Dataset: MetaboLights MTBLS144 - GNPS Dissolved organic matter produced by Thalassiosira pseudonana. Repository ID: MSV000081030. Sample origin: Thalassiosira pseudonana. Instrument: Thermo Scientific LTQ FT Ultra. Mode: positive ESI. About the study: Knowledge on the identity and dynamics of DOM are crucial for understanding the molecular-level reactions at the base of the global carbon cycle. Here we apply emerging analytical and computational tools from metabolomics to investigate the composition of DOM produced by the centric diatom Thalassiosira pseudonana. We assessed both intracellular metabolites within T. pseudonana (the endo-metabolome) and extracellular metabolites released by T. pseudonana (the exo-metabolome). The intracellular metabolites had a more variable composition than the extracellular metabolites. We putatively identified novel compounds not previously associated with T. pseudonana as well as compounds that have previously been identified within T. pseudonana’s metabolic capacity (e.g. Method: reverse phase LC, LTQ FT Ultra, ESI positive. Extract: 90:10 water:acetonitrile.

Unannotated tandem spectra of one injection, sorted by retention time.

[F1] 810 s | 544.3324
201.090, 21
245.135, 6
289.109, 10
333.136, 13
377.157, 10
421.116, 12
465.214, 6
509.175, 100
510.169, 14

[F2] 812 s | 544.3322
201.098, 19
245.150, 7
289.133, 10
333.036, 11
377.196, 8
413.289, 4
421.131, 13
465.162, 6
508.579, 3
509.161, 100
510.212, 16

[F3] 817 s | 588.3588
201.076, 22
245.074, 8
289.195, 12
333.229, 13
377.151, 11
421.135, 11
465.167, 11
509.219, 7
553.185, 100

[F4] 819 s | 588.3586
201.114, 20
245.153, 8
289.106, 14
333.162, 12
377.109, 12
421.164, 12
465.182, 14
509.158, 8
553.166, 100

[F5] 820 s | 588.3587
201.121, 22
245.129, 9
289.128, 14
333.123, 13
377.075, 12
421.188, 12
465.089, 12
509.098, 8
553.201, 100

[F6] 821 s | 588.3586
201.086, 21
245.159, 8
289.141, 14
333.123, 11
377.120, 12
421.139, 13
465.126, 15
509.159, 7
553.204, 100

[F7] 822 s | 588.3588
201.120, 22
245.092, 9
289.109, 14
333.098, 11
377.204, 11
421.153, 10
465.095, 12
509.093, 8
553.179, 100
554.293, 2

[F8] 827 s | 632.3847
201.094, 24
245.144, 16
289.130, 25
333.133, 19
375.272, 3
377.162, 16
421.126, 20
465.092, 12
509.030, 12
553.115, 8
597.215, 100
598.289, 5

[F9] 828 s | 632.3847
201.123, 25
245.071, 11
289.136, 20
333.099, 17
377.085, 14
421.165, 15
465.158, 12
509.211, 14
553.126, 8
597.165, 100

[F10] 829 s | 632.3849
201.066, 24
245.061, 11
289.142, 21
333.090, 18
377.194, 15
419.068, 2
421.149, 17
465.152, 14
509.227, 15
553.112, 9
597.174, 100

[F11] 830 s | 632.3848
201.103, 26
245.112, 14
289.171, 20
333.139, 22
375.324, 2
377.192, 14
421.191, 16
465.158, 13
509.136, 16
553.132, 9
597.188, 100
598.220, 2

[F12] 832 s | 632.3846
201.075, 23
245.200, 14
289.045, 27
333.120, 19
375.185, 3
377.199, 17
421.191, 18
465.181, 15
509.126, 15
553.186, 11
597.164, 100
598.212, 7

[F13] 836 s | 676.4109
201.144, 27
245.128, 24
289.192, 32
333.141, 25
334.181, 2
375.125, 3
377.096, 20
419.156, 4
421.152, 17
463.247, 4
465.136, 17
509.165, 10
510.276, 3
553.172, 12
597.178, 8
641.204, 100
642.183, 14

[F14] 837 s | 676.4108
201.057, 24
245.125, 18
289.097, 28
290.113, 2
331.228, 3
333.127, 25
375.150, 3
377.120, 18
419.241, 3
421.139, 19
463.151, 2
465.149, 17
509.089, 12
553.151, 13
554.400, 2
597.114, 10
641.120, 100
642.113, 9

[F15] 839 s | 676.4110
201.071, 22
245.082, 16
289.123, 27
290.019, 3
333.077, 26
375.197, 4
377.173, 18
419.116, 3
421.158, 17
463.161, 3
465.082, 17
509.145, 12
553.121, 14
597.261, 7
641.167, 100
642.212, 7

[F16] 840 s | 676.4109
201.024, 23
245.099, 21
246.210, 2
287.142, 2
289.082, 32
290.231, 4
331.116, 3
333.059, 26
334.188, 3
375.149, 2
377.192, 19
419.255, 4
421.114, 19
463.309, 2
465.192, 16
509.157, 9
510.124, 3
553.162, 14
597.199, 8
598.135, 2
630.439, 2
641.091, 100
641.721, 4
642.265, 14

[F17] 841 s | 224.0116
139.014, 15
149.040, 2
181.989, 13
182.896, 100
183.944, 4
195.062, 2
200.781, 2

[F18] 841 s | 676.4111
201.161, 27
221.276, 4
245.106, 35
289.154, 43
290.213, 3
333.187, 17
375.134, 10
377.138, 24
419.290, 3
420.327, 3
421.201, 18
422.290, 5
465.325, 19
503.325, 5
509.160, 16
528.866, 3
530.676, 3
553.055, 15
576.073, 3
595.125, 3
597.131, 12
598.391, 3
606.922, 3
629.861, 3
630.875, 9
640.362, 9
641.245, 100
642.277, 26

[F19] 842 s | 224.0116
139.136, 23
149.049, 3
163.123, 2
182.001, 12
182.935, 100
183.871, 3
200.765, 3

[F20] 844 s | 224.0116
139.077, 17
177.000, 2
180.052, 3
182.057, 18
182.900, 100
184.010, 3

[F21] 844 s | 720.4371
201.024, 9
245.083, 26
246.188, 3
289.112, 44
290.101, 6
331.230, 3
333.129, 36
334.241, 4
359.063, 2
375.228, 4
377.138, 20
378.173, 2
419.171, 3
421.147, 21
422.149, 3
463.256, 3
465.148, 20
466.107, 3
507.295, 4
509.175, 17
510.337, 3
553.112, 14
597.225, 10
598.371, 2
641.290, 7
642.291, 4
685.134, 100
686.210, 26

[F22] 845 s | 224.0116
139.014, 13
178.077, 2
181.081, 2
181.972, 17
182.875, 100
184.058, 3

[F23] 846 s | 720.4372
201.144, 10
202.134, 3
245.099, 24
246.200, 2
287.162, 2
289.132, 37
290.062, 4
333.126, 31
334.127, 4
375.087, 6
377.146, 17
419.254, 3
421.161, 23
447.174, 3
463.341, 3
465.130, 18
507.292, 2
509.240, 12
510.311, 3
553.282, 10
597.134, 14
598.237, 2
641.200, 9
642.135, 4
685.118, 100
686.204, 21

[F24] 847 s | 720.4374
201.093, 9
245.092, 31
246.080, 4
286.996, 2
289.055, 49
290.191, 5
331.281, 2
333.165, 31
334.119, 4
353.041, 2
375.295, 3
377.127, 24
378.140, 3
419.154, 3
421.178, 20
422.167, 6
463.284, 2
465.153, 19
509.151, 15
510.300, 4
553.157, 12
554.303, 2
597.170, 20
598.387, 2
641.218, 10
642.018, 3
685.197, 100
686.257, 22

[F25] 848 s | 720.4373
201.206, 12
245.103, 28
289.145, 40
315.345, 4
333.127, 40
333.962, 5
375.279, 5
377.222, 20
378.148, 6
419.218, 5
421.142, 26
421.993, 3
463.174, 5
465.088, 26
466.254, 3
507.208, 4
509.072, 17
547.230, 3
553.193, 12
554.307, 3
597.143, 13
641.210, 8
642.276, 4
674.923, 4
683.974, 3
684.618, 5
685.213, 100
686.270, 31

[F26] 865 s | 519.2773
214.996, 11
243.071, 3
287.107, 5
305.061, 9
331.162, 100
332.169, 12
346.830, 2
349.186, 43
350.215, 4
403.267, 2
412.243, 4
413.308, 5
424.946, 3
431.158, 5
434.236, 8
434.882, 5
447.218, 3
456.269, 8
456.780, 4
458.214, 4
467.246, 2
469.233, 3
475.379, 4
478.262, 3
478.794, 6
483.177, 2

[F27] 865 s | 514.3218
215.157, 27
259.130, 3
303.165, 7
347.158, 7
391.175, 10
435.223, 5
479.144, 100

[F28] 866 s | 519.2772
215.114, 12
216.240, 2
287.232, 8
305.135, 11
315.383, 3
331.153, 100
332.240, 14
349.173, 47
350.085, 9
390.338, 5
403.272, 3
410.837, 4
412.065, 5
413.079, 9
424.209, 3
431.256, 9
434.301, 4
434.854, 4
447.751, 3
456.251, 8
457.552, 3
468.943, 2
472.768, 3
475.227, 4
478.180, 6
479.093, 3
483.198, 3
491.396, 3

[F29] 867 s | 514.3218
215.133, 25
259.099, 3
303.168, 7
347.187, 7
391.225, 10
435.233, 4
479.174, 100

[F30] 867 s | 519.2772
215.203, 18
243.074, 4
259.159, 4
287.087, 5
305.087, 14
331.152, 100
332.222, 15
349.176, 53
350.213, 4
387.245, 3
391.238, 6
403.940, 5
410.819, 5
412.127, 7
414.317, 4
424.384, 9
431.313, 13
432.489, 11
433.080, 12
434.008, 4
447.759, 6
456.555, 11
469.509, 5
471.021, 4
472.926, 8
477.391, 6
478.093, 8
483.354, 5

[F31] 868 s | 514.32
215.077, 26
259.209, 3
303.121, 6
347.200, 7
391.138, 10
435.192, 6
479.225, 100

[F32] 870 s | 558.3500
215.127, 27
259.165, 6
303.196, 10
347.165, 12
391.211, 9
435.158, 11
479.151, 7
522.634, 3
523.254, 100
524.181, 5

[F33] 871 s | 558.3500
215.095, 27
259.141, 6
303.147, 9
347.167, 11
391.192, 9
435.173, 14
479.220, 7
523.195, 100
524.182, 6

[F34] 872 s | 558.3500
215.102, 28
259.154, 6
303.189, 12
347.188, 11
391.248, 8
435.197, 13
479.283, 7
523.251, 100
524.190, 4

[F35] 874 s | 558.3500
215.131, 26
259.125, 6
303.185, 10
347.224, 12
391.192, 8
435.180, 13
479.169, 7
523.161, 100
524.154, 3

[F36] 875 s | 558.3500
215.147, 27
259.118, 5
303.197, 11
347.192, 12
391.187, 9
435.183, 12
479.156, 8
523.217, 100
524.232, 4

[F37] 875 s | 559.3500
215.100, 29
216.155, 3
259.186, 5
303.105, 10
347.177, 14
348.125, 2
391.139, 9
435.125, 12
436.269, 3
479.218, 7
480.166, 2
523.129, 100
524.201, 25

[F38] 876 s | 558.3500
215.143, 28
259.076, 7
303.170, 10
347.126, 14
391.139, 9
435.187, 13
479.124, 6
523.180, 100
524.201, 9

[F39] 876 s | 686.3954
215.120, 17
259.204, 6
303.145, 10
347.208, 7
391.119, 3
431.183, 3
435.216, 4
457.193, 2
475.188, 6
519.165, 5
563.213, 10
607.222, 6
633.350, 3
651.166, 100
652.184, 10

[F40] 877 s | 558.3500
215.138, 30
259.107, 6
303.176, 12
347.141, 15
391.233, 9
435.240, 15
436.358, 2
479.203, 6
523.248, 100
524.164, 15

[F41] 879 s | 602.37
215.116, 28
259.095, 9
303.129, 16
347.204, 15
391.186, 13
435.179, 13
479.216, 14
523.207, 8
567.222, 100

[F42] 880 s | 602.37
215.127, 29
259.143, 9
303.174, 16
347.196, 15
391.163, 13
435.218, 13
479.175, 13
523.182, 8
567.183, 100

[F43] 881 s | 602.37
215.133, 28
259.168, 9
303.166, 14
347.221, 14
391.191, 12
435.200, 13
479.199, 12
523.185, 8
567.224, 100

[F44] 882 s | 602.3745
215.147, 31
259.074, 9
303.187, 18
347.159, 15
391.104, 14
435.183, 14
479.120, 14
523.222, 9
567.150, 100

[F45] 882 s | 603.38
215.143, 32
216.114, 4
259.135, 9
303.147, 15
304.179, 2
347.183, 15
348.174, 3
391.162, 12
392.229, 2
435.212, 12
436.188, 3
479.200, 13
480.182, 3
523.184, 7
524.107, 2
567.252, 100
568.194, 21

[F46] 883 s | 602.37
215.128, 28
259.179, 10
303.199, 17
347.142, 14
391.177, 14
435.169, 11
479.201, 15
523.241, 8
567.209, 100

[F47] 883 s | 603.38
215.135, 34
216.100, 4
259.126, 8
303.148, 16
304.121, 3
347.189, 16
348.154, 2
391.100, 12
392.121, 2
435.194, 13
436.164, 2
479.155, 14
480.212, 3
523.197, 9
567.210, 100
568.153, 27

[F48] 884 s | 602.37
215.130, 31
259.151, 10
303.130, 16
347.195, 15
391.133, 15
435.164, 16
479.166, 12
523.195, 8
567.204, 100

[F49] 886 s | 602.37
215.110, 32
259.162, 11
303.200, 19
347.121, 16
391.209, 16
435.190, 14
479.185, 17
523.259, 10
567.172, 100

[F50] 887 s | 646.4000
215.134, 38
259.085, 16
303.169, 24
347.142, 23
389.159, 2
391.127, 15
435.194, 17
479.154, 15
523.184, 16
567.166, 11
611.191, 100

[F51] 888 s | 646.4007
215.159, 32
259.143, 14
303.224, 23
347.192, 22
391.172, 16
433.226, 2
435.207, 18
479.158, 14
523.172, 16
567.193, 9
611.203, 100
612.183, 2
